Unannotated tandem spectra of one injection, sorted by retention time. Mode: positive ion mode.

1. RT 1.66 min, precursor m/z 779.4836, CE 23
Peak m/z,Int. [%]
256.8214,48
314.7799,52
428.6993,42
430.6971,100
432.6936,44
488.6580,86
490.6519,47
546.6147,37
548.6113,80
606.5697,47

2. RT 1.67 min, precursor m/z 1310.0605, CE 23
Peak m/z,Int. [%]
778.4476,9
780.4451,28
782.4416,95
784.4390,100
786.4355,45
788.4362,13
956.3212,9
958.3162,16
960.3094,20
962.3092,7

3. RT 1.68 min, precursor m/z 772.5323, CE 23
Peak m/z,Int. [%]
138.1541,100
156.0152,87
172.1851,82
335.6982,95
437.4439,100
715.9024,82

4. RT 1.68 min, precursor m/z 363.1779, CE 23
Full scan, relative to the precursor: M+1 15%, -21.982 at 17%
Peak m/z,Int. [%]
50.9772,1
59.9462,1
69.0806,1
138.8931,1
165.0778,1
173.8564,1
199.0387,1
363.1784,100

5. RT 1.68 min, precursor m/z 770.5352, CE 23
Peak m/z,Int. [%]
107.0451,84
220.9300,76
363.6915,100
418.8112,100
611.4626,79
705.0103,87

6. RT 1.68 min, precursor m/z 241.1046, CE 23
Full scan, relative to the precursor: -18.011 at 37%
Peak m/z,Int. [%]
122.8325,5
140.9900,5
159.9781,4
160.1943,4
166.0601,17
186.1361,5
241.1047,100

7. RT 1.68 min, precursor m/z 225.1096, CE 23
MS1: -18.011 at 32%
Peak m/z,Int. [%]
166.8448,2
225.1098,100

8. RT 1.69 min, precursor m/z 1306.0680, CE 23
Peak m/z,Int. [%]
606.5663,4
778.4471,36
780.4439,100
780.5291,7
782.4412,92
784.4422,32
786.4387,4
954.3226,11
956.3202,17
958.3120,6

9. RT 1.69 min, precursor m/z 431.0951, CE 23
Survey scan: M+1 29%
Peak m/z,Int. [%]
51.9767,2
80.9479,6
196.8654,3
198.8632,2
254.8234,2
256.8205,4
274.0984,9
343.0163,2
361.0265,6
431.0943,100

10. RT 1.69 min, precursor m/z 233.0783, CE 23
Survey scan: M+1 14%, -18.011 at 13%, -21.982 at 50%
Peak m/z,Int. [%]
62.9817,2
152.8246,1
194.0124,1
208.2449,1
219.0166,2
233.0784,100

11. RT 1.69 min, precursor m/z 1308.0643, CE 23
Peak m/z,Int. [%]
778.4481,14
780.4446,62
782.4418,100
784.4385,57
786.4349,17
954.3251,4
956.3200,14
958.3193,15
960.3087,7
1016.2755,4

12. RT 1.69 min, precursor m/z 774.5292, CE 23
Peak m/z,Int. [%]
162.0352,80
183.9452,100
186.8494,91
355.2139,85

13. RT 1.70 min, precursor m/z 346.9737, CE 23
Peak m/z,Int. [%]
280.1600,2
291.0022,4
332.9568,6
346.9734,100

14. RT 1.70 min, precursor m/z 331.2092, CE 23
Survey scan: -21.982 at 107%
Peak m/z,Int. [%]
67.0291,2
78.9980,2
100.9060,2
161.8198,2
184.9603,2
253.1309,10
316.9962,2
331.2094,100

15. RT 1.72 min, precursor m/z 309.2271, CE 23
Peak m/z,Int. [%]
263.1211,48
290.9109,100
291.9114,29
294.9061,21
309.2228,30

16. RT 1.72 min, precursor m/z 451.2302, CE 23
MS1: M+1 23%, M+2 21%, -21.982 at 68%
Peak m/z,Int. [%]
190.1983,2
273.2679,2
293.2838,2
388.3845,2
451.2300,100

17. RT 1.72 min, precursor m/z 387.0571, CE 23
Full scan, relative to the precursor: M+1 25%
Peak m/z,Int. [%]
58.9716,3
88.0756,6
92.8660,3
121.8764,4
123.1172,4
273.7646,4
355.0315,4
387.0572,100

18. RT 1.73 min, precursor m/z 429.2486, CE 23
Peak m/z,Int. [%]
73.0467,15
91.0573,10
196.8652,13
275.1642,21
341.0178,39
359.0284,100
360.0297,13
385.0912,28
411.2388,41
429.2470,13

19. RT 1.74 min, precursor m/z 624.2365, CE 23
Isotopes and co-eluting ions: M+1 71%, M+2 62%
Peak m/z,Int. [%]
141.8692,77
221.9583,68
295.1026,82
313.1719,78
369.1229,83
577.9138,100

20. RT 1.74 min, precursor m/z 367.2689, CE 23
Peak m/z,Int. [%]
90.0552,10
104.0146,8
116.1163,7
124.1004,8
160.0427,100
186.0587,12
208.0964,18
217.0644,16
334.9558,23
335.1073,35

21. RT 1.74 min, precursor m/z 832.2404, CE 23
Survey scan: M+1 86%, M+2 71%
Peak m/z,Int. [%]
131.8233,6
221.0848,19
239.0957,18
281.0517,10
295.1050,7
299.0624,24
355.0696,100
415.0373,10
429.0905,14
489.0511,7

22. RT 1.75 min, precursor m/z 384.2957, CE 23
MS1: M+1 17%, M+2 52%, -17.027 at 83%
Peak m/z,Int. [%]
77.0452,100
152.1237,81
200.8616,85

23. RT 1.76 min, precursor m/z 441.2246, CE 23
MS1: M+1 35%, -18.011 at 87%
Peak m/z,Int. [%]
87.1222,3
117.8572,3
130.1428,3
185.9344,2
365.6970,3
426.9477,14
441.2241,100

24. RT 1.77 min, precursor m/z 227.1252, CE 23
Peak m/z,Int. [%]
183.0147,3
197.0299,10
201.0243,4
213.0244,3
215.0402,100
227.1255,54

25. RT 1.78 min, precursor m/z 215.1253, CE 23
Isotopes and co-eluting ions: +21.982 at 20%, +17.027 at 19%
Peak m/z,Int. [%]
106.8844,1
125.0191,1
183.0139,4
185.0108,1
185.0300,2
187.0089,1
197.0300,1
201.0245,18
203.0205,8
215.1253,100

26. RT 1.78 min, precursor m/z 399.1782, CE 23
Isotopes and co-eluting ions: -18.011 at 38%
Peak m/z,Int. [%]
113.8876,3
214.9661,3
215.9587,3
384.9041,5
399.1779,100

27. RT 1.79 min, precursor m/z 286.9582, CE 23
Peak m/z,Int. [%]
124.9997,28
126.0663,14
222.9689,34
224.9660,78
245.1898,19
275.0069,99
286.9583,100

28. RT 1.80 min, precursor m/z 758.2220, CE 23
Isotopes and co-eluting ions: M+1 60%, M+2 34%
Peak m/z,Int. [%]
149.0452,12
221.0849,17
239.0954,19
281.0513,40
299.0618,100
355.0701,41
359.0282,29
415.0363,41
429.0894,65
503.1068,56

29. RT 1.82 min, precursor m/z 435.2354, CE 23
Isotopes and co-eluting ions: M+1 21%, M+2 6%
Peak m/z,Int. [%]
80.9477,1
88.9515,1
174.9006,1
179.1965,1
323.1165,1
435.2353,100

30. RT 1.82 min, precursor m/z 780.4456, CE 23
Peak m/z,Int. [%]
254.8244,26
372.7380,37
428.7008,33
430.6964,100
432.6934,46
488.6550,69
490.6531,50
546.6143,52
548.6103,61
606.5704,28

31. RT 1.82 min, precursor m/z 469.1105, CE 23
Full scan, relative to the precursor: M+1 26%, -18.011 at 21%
Peak m/z,Int. [%]
119.8341,3
121.9807,3
245.0843,4
293.0341,3
469.1102,100

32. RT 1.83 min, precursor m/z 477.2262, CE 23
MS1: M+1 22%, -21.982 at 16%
Peak m/z,Int. [%]
115.0036,2
130.9661,2
240.0781,9
338.2157,2
403.1550,2
444.2295,21
477.2269,100

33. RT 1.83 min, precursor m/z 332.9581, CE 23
Peak m/z,Int. [%]
65.9512,2
70.0389,2
139.9494,2
220.2463,2
273.1102,2
276.9857,11
291.0017,21
309.0122,3
318.9424,10
332.9579,100

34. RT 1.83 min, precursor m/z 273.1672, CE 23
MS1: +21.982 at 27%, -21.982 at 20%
Peak m/z,Int. [%]
215.9807,1
260.9910,9
261.9917,1
273.1672,100

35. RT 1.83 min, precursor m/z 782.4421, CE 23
Peak m/z,Int. [%]
256.8215,37
430.6969,83
432.6932,100
488.6548,51
490.6515,86
546.6165,40
548.6100,90
550.6102,50
606.5704,34
608.5660,35

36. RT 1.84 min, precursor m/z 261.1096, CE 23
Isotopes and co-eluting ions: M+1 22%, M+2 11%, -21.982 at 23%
Peak m/z,Int. [%]
153.1837,1
181.1326,1
202.0900,2
246.9757,4
261.1096,100

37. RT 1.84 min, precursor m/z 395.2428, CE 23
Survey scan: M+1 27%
Peak m/z,Int. [%]
83.0493,8
244.7641,8
273.7758,7
282.3150,7
292.8341,7
297.8444,9
343.7650,8
377.2299,10
395.2425,100

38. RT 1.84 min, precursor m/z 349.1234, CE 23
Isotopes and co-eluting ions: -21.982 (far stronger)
Peak m/z,Int. [%]
62.9817,10
158.9665,4
189.0498,51
233.0393,10
289.1022,45
292.9987,2
307.0144,4
349.1234,100

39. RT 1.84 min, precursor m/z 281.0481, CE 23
Peak m/z,Int. [%]
55.0178,50
165.0912,43
225.1123,31
281.0499,100

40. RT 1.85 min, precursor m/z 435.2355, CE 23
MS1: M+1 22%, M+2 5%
Peak m/z,Int. [%]
110.8512,85
112.9523,100
118.0781,88
311.7384,94

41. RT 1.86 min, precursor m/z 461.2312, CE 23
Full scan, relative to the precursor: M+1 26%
Peak m/z,Int. [%]
84.9312,2
181.9865,2
187.7720,2
257.8128,2
411.8517,2
454.1334,2
461.2318,100

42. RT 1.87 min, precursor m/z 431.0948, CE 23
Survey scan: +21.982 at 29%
Peak m/z,Int. [%]
60.0287,2
99.9466,1
104.0326,2
177.8103,2
203.0702,1
218.1056,2
274.0985,10
352.0113,1
361.0262,6
431.0944,100

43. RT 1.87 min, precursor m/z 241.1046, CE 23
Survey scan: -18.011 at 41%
Peak m/z,Int. [%]
56.0289,7
95.8807,7
166.0601,19
209.1155,11
241.1053,100

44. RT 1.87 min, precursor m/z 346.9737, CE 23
Peak m/z,Int. [%]
63.8922,2
159.8336,3
215.8976,2
262.9708,3
276.9866,3
291.0017,34
305.0174,37
309.0114,5
332.9579,6
346.9735,100

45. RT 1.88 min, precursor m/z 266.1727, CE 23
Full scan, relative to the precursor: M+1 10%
Peak m/z,Int. [%]
266.1384,6
266.1725,100

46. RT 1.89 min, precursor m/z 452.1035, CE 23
Peak m/z,Int. [%]
155.0702,3
183.0625,17
184.0660,7
214.0809,6
280.2462,3
395.1673,4
418.2324,12
419.2361,35
452.1030,100

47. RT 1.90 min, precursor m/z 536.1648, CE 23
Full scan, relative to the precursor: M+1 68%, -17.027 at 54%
Peak m/z,Int. [%]
56.9488,18
111.1036,19
203.0855,100
231.2270,19
281.0516,20
299.0616,67
415.0357,37
444.1627,20
503.1066,31
519.8990,18

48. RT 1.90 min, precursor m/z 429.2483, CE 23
Peak m/z,Int. [%]
193.0494,11
293.1742,5
341.0176,9
359.0288,23
359.0753,7
385.0918,100
411.2377,17

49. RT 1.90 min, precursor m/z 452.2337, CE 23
Peak m/z,Int. [%]
175.0784,2
183.0630,9
184.0665,3
214.0814,3
283.1068,2
369.4076,2
396.1706,3
396.9183,3
419.2357,24
452.2330,100

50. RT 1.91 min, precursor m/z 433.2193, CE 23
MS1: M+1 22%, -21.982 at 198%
Peak m/z,Int. [%]
119.8912,3
122.0342,3
145.1580,4
155.0700,3
196.9645,3
234.7579,3
250.9380,4
433.2195,100

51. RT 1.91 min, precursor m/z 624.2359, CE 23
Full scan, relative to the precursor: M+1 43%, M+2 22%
Peak m/z,Int. [%]
113.8603,67
128.1049,65
150.9646,64
239.0955,100
295.1049,75
308.0636,67
336.7419,74

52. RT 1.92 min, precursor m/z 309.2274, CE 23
Peak m/z,Int. [%]
89.0325,8
174.0582,100
177.1019,10
263.1212,23
290.9112,30

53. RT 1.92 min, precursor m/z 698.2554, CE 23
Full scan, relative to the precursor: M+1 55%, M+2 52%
Peak m/z,Int. [%]
213.9901,36
239.0953,56
281.0522,45
285.0741,43
295.1043,100
349.1238,99
369.1223,87
465.8137,43
598.8616,44
672.0797,39

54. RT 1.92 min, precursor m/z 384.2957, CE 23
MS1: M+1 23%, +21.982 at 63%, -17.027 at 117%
Peak m/z,Int. [%]
67.9875,38
76.0814,45
108.9510,41
122.1144,44
132.0881,45
193.0493,100
207.1935,45
208.8586,45
295.0589,47
359.0747,62

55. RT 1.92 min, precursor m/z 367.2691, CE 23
Peak m/z,Int. [%]
59.0492,25
80.9480,22
117.0833,15
160.0430,100
160.8907,15
217.0637,16
283.1843,17
289.2900,17
334.9563,60
335.1074,33

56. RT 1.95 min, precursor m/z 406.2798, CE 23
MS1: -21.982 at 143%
Peak m/z,Int. [%]
65.9159,37
104.8885,35
121.1305,34
159.9294,35
179.2136,31
322.3875,40
332.9577,100
349.1241,95

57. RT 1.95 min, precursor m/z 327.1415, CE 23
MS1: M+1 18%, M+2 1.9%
Peak m/z,Int. [%]
271.0787,2
327.1414,100

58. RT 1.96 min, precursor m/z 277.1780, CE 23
Peak m/z,Int. [%]
57.0699,4
112.0299,3
149.0236,4
157.8389,3
244.9606,3
246.9752,9
258.9756,5
262.9706,62
263.9713,5
277.1783,100

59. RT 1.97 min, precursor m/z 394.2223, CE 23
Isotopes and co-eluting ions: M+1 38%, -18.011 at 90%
Peak m/z,Int. [%]
87.0708,38
136.9813,53
151.9666,50
394.2274,100

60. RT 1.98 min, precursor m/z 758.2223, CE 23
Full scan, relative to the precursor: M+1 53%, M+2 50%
Peak m/z,Int. [%]
149.0452,11
221.0851,16
239.0956,12
281.0510,34
299.0616,100
355.0706,37
359.0283,32
415.0367,27
429.0886,47
503.1071,52

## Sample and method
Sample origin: Homo sapiens
Acquired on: Thermo Orbitrap Exploris 240
Treatment: mock infection
Material: cultured fibroblast cells
Time: 24 hours post infection
Strain: HFF-hTERT fibroblasts
This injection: infection status: Uninfected
Project: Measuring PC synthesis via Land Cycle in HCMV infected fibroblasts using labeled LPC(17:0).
